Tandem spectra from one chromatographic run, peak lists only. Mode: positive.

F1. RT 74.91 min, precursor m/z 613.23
<mzs>595.4093 581.3940 594.9785 337.2137 563.3834 369.2392 453.3441 533.9856 355.2238 531.9916 534.1217 600.0026 595.0348 523.0377 273.9970 235.1806 166.8118 281.1492 584.8808 464.9242 321.9464 194.7884 218.7662 479.7248 185.9958 390.2664 330.3819 229.8151</mzs>
<intensities>1000 202 187 121 115 112 68 67 62 61 55 50 48 45 44 43 36 34 34 32 31 30 30 30 29 29 29 28</intensities>

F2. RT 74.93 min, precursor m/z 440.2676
<mzs>413.0768 424.3170 422.1139 412.0928 395.0663 354.2389 423.3331 423.1170 202.0498 244.2022 378.2034 337.2128 314.2805 414.0802 394.0801 396.0696</mzs>
<intensities>1000 345 265 264 174 119 118 82 71 58 57 49 39 38 30 22</intensities>

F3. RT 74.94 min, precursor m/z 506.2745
<mzs>412.0455 413.0488 487.0929 443.2072 488.0968 365.1466 443.2643 306.0770 398.0663 384.0504 364.1445 443.3902 413.1137 368.0771 385.0535 461.1114 257.0789 342.0842 259.0827 341.1136 469.7872 325.2451 461.1935 479.8835 210.1512 289.3344 375.1179 203.7765</mzs>
<intensities>1000 609 478 438 328 305 285 184 142 130 108 106 100 83 81 78 74 68 62 62 61 61 60 60 59 58 58 58</intensities>

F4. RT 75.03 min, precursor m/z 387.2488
<mzs>369.2382 355.2228 337.2122 369.0801 227.1755 228.1594</mzs>
<intensities>1000 300 294 27 25 21</intensities>

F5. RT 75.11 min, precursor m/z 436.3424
<mzs>336.2280 337.2314 226.1913 418.3256 417.3223 209.1648 227.1948 210.1488 436.3363 210.1682 211.1521 228.1595 335.2440 418.2610 280.2633 326.2798 309.2536 310.2571 263.2367 182.1542</mzs>
<intensities>1000 737 502 312 272 224 217 160 149 82 51 47 44 37 36 27 25 23 22 21</intensities>

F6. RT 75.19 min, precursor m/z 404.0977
<mzs>371.2445 372.2471 395.2779 339.2186 359.0590 370.2418 386.0662 369.2383 385.0807 386.0989 385.2586 340.2200 331.7456 337.2147 373.0905 292.1930 338.2170 395.7785 388.1163</mzs>
<intensities>1000 316 248 128 111 108 74 62 42 40 39 38 35 30 25 24 24 24 23</intensities>

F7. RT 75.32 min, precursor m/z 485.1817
<mzs>467.3229 468.3065 354.2387 337.2122 302.1962 355.2226 467.0881 184.1695 244.2021 449.3115 358.2701 385.2695 336.2281 440.1230 210.1496 227.1744 453.3421 468.1237 423.3327 424.3065 440.3103 340.2594 422.2977 228.1597 466.3361 378.7349 467.3640 369.2405</mzs>
<intensities>1000 824 561 502 324 297 188 169 168 165 158 142 130 118 44 42 41 38 37 35 31 30 25 23 23 23 22 22</intensities>

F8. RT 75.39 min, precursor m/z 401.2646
<mzs>369.2384 337.2124 401.2650 242.1753 383.2542 210.1491 228.1597 227.1757</mzs>
<intensities>1000 395 104 74 56 50 39 33</intensities>

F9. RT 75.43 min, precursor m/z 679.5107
<mzs>679.5154 661.5059 662.5095 435.3361 452.3627 562.3998 336.2304 643.4952 436.3199 453.3463 326.2824 569.4787 209.1663 663.5135 337.2147</mzs>
<intensities>1000 565 174 113 61 42 41 40 35 30 28 22 20 16 12</intensities>

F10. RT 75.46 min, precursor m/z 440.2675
<mzs>412.0928 413.0767 422.1136 424.3170 395.0663 202.0500 423.1166 394.0820 354.2387 423.3335 337.2105 265.0604 244.2017 314.2802 366.0850</mzs>
<intensities>1000 895 851 375 253 222 199 100 98 78 53 53 52 47 38</intensities>

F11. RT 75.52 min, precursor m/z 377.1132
<mzs>349.0821 377.1135 331.0716 321.0509 303.0399</mzs>
<intensities>1000 607 183 109 22</intensities>

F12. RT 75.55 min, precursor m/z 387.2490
<mzs>369.2382 355.2228 337.2121 369.0800 227.1754</mzs>
<intensities>1000 311 291 31 28</intensities>

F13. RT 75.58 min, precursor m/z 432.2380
<mzs>388.1834 387.1801 268.1260 267.1227 388.0911 370.1732 415.0812</mzs>
<intensities>1000 102 94 58 42 40 25</intensities>

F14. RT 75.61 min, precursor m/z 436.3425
<mzs>336.2283 337.2317 226.1915 418.3260 417.3225 209.1649 436.3365 210.1491 227.1949 210.1684 211.1523 335.2442 228.1595 309.2538 326.2804 182.1540</mzs>
<intensities>1000 660 529 315 306 218 197 184 169 72 60 42 41 32 31 23</intensities>

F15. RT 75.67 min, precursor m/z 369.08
<mzs>350.0661 351.0694 337.2123 210.1490 242.1750 228.1595 227.1756</mzs>
<intensities>1000 960 612 48 33 27 21</intensities>

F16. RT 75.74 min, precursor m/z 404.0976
<mzs>371.2446 372.2470 395.2770 339.2182 370.2423 359.0595 386.0672 340.2214 369.2396 337.2116 385.2603 394.7835 338.2150 331.7471 341.2366 304.0169 227.1759 388.1133 368.0992</mzs>
<intensities>1000 346 245 143 106 100 79 56 56 54 49 36 32 28 25 25 25 24 20</intensities>

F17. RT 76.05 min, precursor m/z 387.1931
<mzs>370.2419 369.2384 332.1340 356.2266 355.2226 338.2160 331.1296 337.2128 370.0699 202.0504 307.0563 203.0531 186.0392 371.2328 172.9416 282.1812 327.1157 342.7863 225.1354 320.9529 298.8906 283.9737 325.7114 105.1173 223.1466 220.1623 167.9511</mzs>
<intensities>1000 752 273 243 171 130 120 115 70 64 42 34 28 28 27 27 26 25 24 24 23 23 23 23 22 22 21</intensities>

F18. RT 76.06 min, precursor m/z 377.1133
<mzs>349.0818 377.1132 331.0714 321.0508 303.0396</mzs>
<intensities>1000 672 184 114 23</intensities>

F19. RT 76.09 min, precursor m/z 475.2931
<mzs>457.1045 395.3631 458.2654 393.3033 331.1209 269.1342 420.3083 152.0491 401.4779 375.0135 340.9855 174.9673 363.6565 422.6852 212.8128 123.9552 124.9388</mzs>
<intensities>1000 604 457 334 331 327 305 293 286 272 265 265 261 258 248 238 218</intensities>

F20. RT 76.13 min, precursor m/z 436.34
<mzs>336.2280 337.2315 226.1914 418.3256 417.3222 227.1948 209.1649 210.1489 436.3365 210.1682 211.1523 335.2443 228.1593 326.2796 309.2538 182.1544 229.1628 325.2953 308.2697</mzs>
<intensities>1000 985 592 473 279 279 256 218 157 112 90 49 41 34 33 26 26 23 20</intensities>

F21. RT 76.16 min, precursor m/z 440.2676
<mzs>413.0768 424.3171 412.0930 422.1139 395.0662 423.1165 354.2387 202.0499 423.3337 314.2800 340.3208 414.0794 244.2020 337.2123 378.2015 394.0820</mzs>
<intensities>1000 274 249 234 151 89 88 74 65 50 43 41 39 35 27 23</intensities>

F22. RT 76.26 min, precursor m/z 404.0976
<mzs>371.2446 372.2468 359.1618 395.2784 359.0593 339.2186 370.2424 386.0668 386.0830 369.2384 338.2169 331.7458 218.0774 178.2115 201.0616 340.2159 169.9133 100.0515 364.0667 182.8782 337.2185 112.9812 332.3903 297.1289 359.1098</mzs>
<intensities>1000 408 332 258 187 123 90 73 70 69 58 40 37 33 33 31 30 29 29 29 27 27 25 24 24</intensities>

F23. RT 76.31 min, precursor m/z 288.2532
<mzs>227.2005 106.0862 270.2426 88.0756 288.2532</mzs>
<intensities>1000 792 138 121 58</intensities>

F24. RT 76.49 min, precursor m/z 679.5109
<mzs>679.5154 661.5057 662.5093 435.3360 452.3626 336.2303 562.3998 643.4951 436.3199 453.3464 326.2824 569.4786 209.1663 552.4518</mzs>
<intensities>1000 744 195 131 64 55 46 45 36 34 30 25 24 16</intensities>

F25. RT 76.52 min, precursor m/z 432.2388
<mzs>387.1959 387.1765 267.1227 387.0890 414.0797 249.1121 369.1696 418.0869 281.1022</mzs>
<intensities>1000 640 304 82 67 43 40 38 31</intensities>

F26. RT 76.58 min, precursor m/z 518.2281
<mzs>233.0949 439.1181 177.0685 311.0825 473.0995 241.0404 269.0717 440.1221 185.0139 440.1053 175.0529 149.0371 315.0770 387.1810 307.1318 325.0986 251.1057 343.1085 255.0568 287.0819 223.0743 205.0636 219.0790 215.1292 234.0983 488.0761 474.1042 259.0520</mzs>
<intensities>1000 532 336 253 249 200 190 145 126 123 115 112 109 109 100 94 94 90 88 83 79 77 76 74 64 54 53 52</intensities>

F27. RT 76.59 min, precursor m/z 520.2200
<mzs>439.1180 235.0920 233.0950 476.1476 503.0891 313.0795 177.0684 243.0373 440.1019 179.0656 271.0690 187.0112 317.0743 257.0534 219.0794 345.1052 234.0984 253.1030 251.1057 205.0631 289.0796 207.0611 502.1048 215.1290 368.0778 503.3953 309.1291 151.0341</mzs>
<intensities>1000 820 771 586 525 405 273 272 263 257 246 226 158 157 152 151 125 116 114 111 106 105 104 98 96 91 89 87</intensities>

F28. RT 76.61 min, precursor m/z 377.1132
<mzs>349.0817 377.1131 331.0713 321.0506 303.0394</mzs>
<intensities>1000 654 187 115 21</intensities>

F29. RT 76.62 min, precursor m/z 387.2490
<mzs>369.2381 337.2120 355.2227 331.1304 369.0798 227.1754 228.1594</mzs>
<intensities>1000 316 304 89 33 30 23</intensities>

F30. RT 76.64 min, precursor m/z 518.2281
<mzs>233.0939 439.1160 177.0677 241.0391 311.0808 149.0365 440.1179 234.0973 387.1799 440.1044 185.0130 235.0910 219.0783 175.0520 223.0732 269.0705 251.1046 343.1066 315.0762 307.1304 313.0782 255.0548 243.0359 205.0627 271.0677 271.1544 159.1015 215.1275</mzs>
<intensities>1000 521 333 196 176 162 146 142 135 131 129 126 125 122 115 112 111 96 92 86 79 74 63 63 62 61 57 56</intensities>

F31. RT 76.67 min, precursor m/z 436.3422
<mzs>336.2283 337.2318 226.1915 417.3227 418.3261 209.1650 210.1490 227.1950 436.3365 418.0413 210.1684 211.1524 335.2442 228.1597 326.2802 309.2538 182.1540 346.0560</mzs>
<intensities>1000 584 517 300 241 201 190 178 151 151 57 55 54 41 31 27 25 21</intensities>

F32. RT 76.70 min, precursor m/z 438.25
<mzs>393.1942 183.1744 338.2346 412.0817 337.2318 420.0385 419.3292 393.2852 375.1838 227.1951 226.1914</mzs>
<intensities>1000 159 99 89 53 42 39 35 32 31 23</intensities>

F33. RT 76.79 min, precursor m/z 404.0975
<mzs>371.2447 372.2470 395.2781 359.0595 370.2425 339.2187 340.2209 386.0856 338.2157 369.2394 322.2772 331.7446 337.2111 394.7894 385.2570 385.0797 130.9285 306.9414 240.8395 122.9477 162.9499 276.9357 215.2606 205.0434 245.8612 360.0650 191.1234</mzs>
<intensities>1000 556 382 190 152 80 66 65 61 60 55 54 43 42 38 37 36 33 33 33 33 31 30 30 30 27 26</intensities>

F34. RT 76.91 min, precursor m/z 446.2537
<mzs>391.1071 429.0711 402.2026 429.3017 359.1835 331.0657 332.0579 446.2554 401.0809 295.3687 340.7001 274.7419 209.0497 133.0916 405.9710 221.9124 227.8681 202.1971 200.0334 278.8470 239.7819</mzs>
<intensities>1000 123 102 75 73 54 50 45 39 35 32 28 27 27 27 27 26 25 25 24 22</intensities>

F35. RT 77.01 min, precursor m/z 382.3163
<mzs>103.0754 175.1330 350.0661 364.0821 337.2586 337.2101 364.2712 364.2887 319.2266 275.0045</mzs>
<intensities>1000 307 171 110 98 32 29 24 23 20</intensities>

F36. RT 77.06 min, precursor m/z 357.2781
<mzs>340.2233 341.2070 343.1730 295.2274 323.1968 313.2370 350.2284 298.2750 340.0447 250.1531 340.2837 313.1412 177.9138 334.1297 244.0603 221.2656 341.0293 147.1568 258.7749 96.0979 347.2599 309.1790 267.9619 103.9879 135.0926 328.2000 144.8929 187.9242</mzs>
<intensities>1000 504 428 397 366 300 266 214 201 127 104 100 95 92 89 86 86 84 82 81 80 78 77 77 74 73 72 71</intensities>

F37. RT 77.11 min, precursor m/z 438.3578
<mzs>393.1945 183.1745 412.0819 420.0385 338.2347 337.2317 419.3289 393.2895 357.2794 227.1948 211.1525 420.0969 410.0778 348.0538 392.2859 339.2361 420.3313 411.0985 307.2023 226.1920 375.1825 411.0644 421.1434</mzs>
<intensities>1000 466 211 208 201 96 82 80 44 41 37 36 35 31 31 30 28 28 26 25 23 23 21</intensities>

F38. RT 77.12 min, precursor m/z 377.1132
<mzs>349.0818 377.1132 331.0714 321.0508 303.0399</mzs>
<intensities>1000 631 183 111 26</intensities>

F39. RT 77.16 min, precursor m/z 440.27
<mzs>377.1995 413.0764 422.1137 412.0959 395.1241 211.0270 395.0664 412.0740 193.0166 395.2108 183.1743 202.0497 423.1167 411.0969 422.3011 408.2742 354.2384 366.0862 394.0812 265.0588 395.1825 331.0716 377.2376</mzs>
<intensities>1000 839 776 599 361 265 226 198 193 147 132 121 88 66 58 53 53 51 47 46 46 41 38</intensities>

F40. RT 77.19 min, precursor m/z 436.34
<mzs>336.2282 337.2317 226.1915 418.0410 417.3225 418.3259 209.1649 227.1949 436.3365 210.1490 210.1684 346.0559 211.1522 335.2440 228.1594 326.2807 309.2542 418.1087</mzs>
<intensities>1000 647 526 424 276 270 202 194 184 179 73 64 58 56 50 29 28 23</intensities>

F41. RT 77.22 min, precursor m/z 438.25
<mzs>393.1941 183.1743 338.2344 420.0382 337.2311 412.0811 419.3284 227.1947 393.2875 226.1914 410.0762 211.1521 228.1983 210.1677 419.0408 420.0974 348.0529 397.3000 392.2871 411.0601 209.1638 231.8181</mzs>
<intensities>1000 872 335 278 191 189 156 123 97 86 62 45 43 41 38 37 33 31 26 23 22 21</intensities>

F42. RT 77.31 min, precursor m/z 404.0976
<mzs>371.2444 372.2467 395.2776 385.9959 359.0601 339.2177 370.2416 324.9331 337.2126 340.2200 386.0675 369.2385 201.7956 223.8916 338.2164 228.1593 377.6895 315.6737 379.3767 316.0019 244.1788 148.1129</mzs>
<intensities>1000 467 208 194 163 122 111 71 64 64 56 56 37 36 36 35 35 30 29 28 27 25</intensities>

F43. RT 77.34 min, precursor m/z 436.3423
<mzs>337.2317 419.0433 338.2346 227.1949 418.3253 226.1913 419.3285 420.0377 336.2274 210.1685 209.1649 436.3365 210.1490 392.2882 211.1528 347.0571 228.1983 410.0786 354.2404 392.0583 419.1133 417.3235 419.3638 428.7441 326.2991 185.0971 364.3174 267.1444</mzs>
<intensities>1000 954 680 416 389 365 331 263 230 197 167 162 159 150 120 101 76 70 64 54 47 47 45 44 43 42 40 37</intensities>

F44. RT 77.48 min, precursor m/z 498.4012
<mzs>453.3686 453.3512 390.0602 453.0715 481.1032 452.3691 480.1198 481.3407 391.0640 461.1745 480.9891 327.1983 481.0490 391.7437 489.7072 452.0850 261.0519 255.1747 287.8677 386.2062 228.9220 334.3505 220.0941 452.0636 196.9357 196.9020</mzs>
<intensities>1000 876 677 297 285 240 224 196 122 117 96 89 83 71 69 65 61 57 56 55 54 53 52 51 50 48</intensities>

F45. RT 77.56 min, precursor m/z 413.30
<mzs>368.0765 395.1240 395.0662 404.2821 301.1411 244.9576 377.1129 395.2768 403.7908 396.0690 404.7851 385.0530 353.3527 385.0817 340.7502 305.1153 340.2599 341.0927 277.0036 369.0523</mzs>
<intensities>1000 804 511 303 183 166 93 89 88 85 50 50 45 39 32 28 27 22 22 21</intensities>

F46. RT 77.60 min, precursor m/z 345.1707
<mzs>209.1877 158.9723 176.9829 276.9217 194.9808 176.9700 265.1779</mzs>
<intensities>1000 311 159 36 26 22 21</intensities>

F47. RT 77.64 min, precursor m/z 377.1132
<mzs>349.0816 377.1130 331.0711 321.0506 303.0397</mzs>
<intensities>1000 521 178 98 26</intensities>

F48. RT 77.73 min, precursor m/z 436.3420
<mzs>336.2281 337.2316 226.1914 417.3224 418.3258 209.1649 418.0409 418.1091 210.1489 436.3361 227.1949 391.0621 210.1684 335.2440 211.1524 228.1595 417.1055 368.1560 346.0556 390.0595 410.0496 309.2536 326.2805</mzs>
<intensities>1000 515 484 292 231 229 216 183 175 175 145 94 66 62 46 41 39 38 35 27 24 24 21</intensities>

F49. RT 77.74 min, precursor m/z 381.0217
<mzs>363.0113 362.2689 364.0144 335.2791 363.2721 337.0061 313.1361 362.0281</mzs>
<intensities>1000 305 79 78 74 49 44 33</intensities>

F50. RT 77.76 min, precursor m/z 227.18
<mzs>209.1650 158.9642 90.9767 100.1121 117.1387</mzs>
<intensities>1000 586 140 71 22</intensities>

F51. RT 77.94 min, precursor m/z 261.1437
<mzs>261.1438 192.9398 215.0101 193.0280 124.8975 216.8996 217.0254 158.9638 90.9766</mzs>
<intensities>1000 804 177 99 65 34 27 22 17</intensities>

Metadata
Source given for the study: environmental samples
MS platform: LTQ Orbitrap Velos Pro
Preparation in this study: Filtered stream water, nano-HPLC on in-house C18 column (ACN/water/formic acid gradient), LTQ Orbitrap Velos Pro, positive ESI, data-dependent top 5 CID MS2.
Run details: treatment: DBNPA biocide; health: hydraulic fracturing unimpacted; material: stream water; microcosm type: abiotic; setting: East Elk stream; time: day 14
Title: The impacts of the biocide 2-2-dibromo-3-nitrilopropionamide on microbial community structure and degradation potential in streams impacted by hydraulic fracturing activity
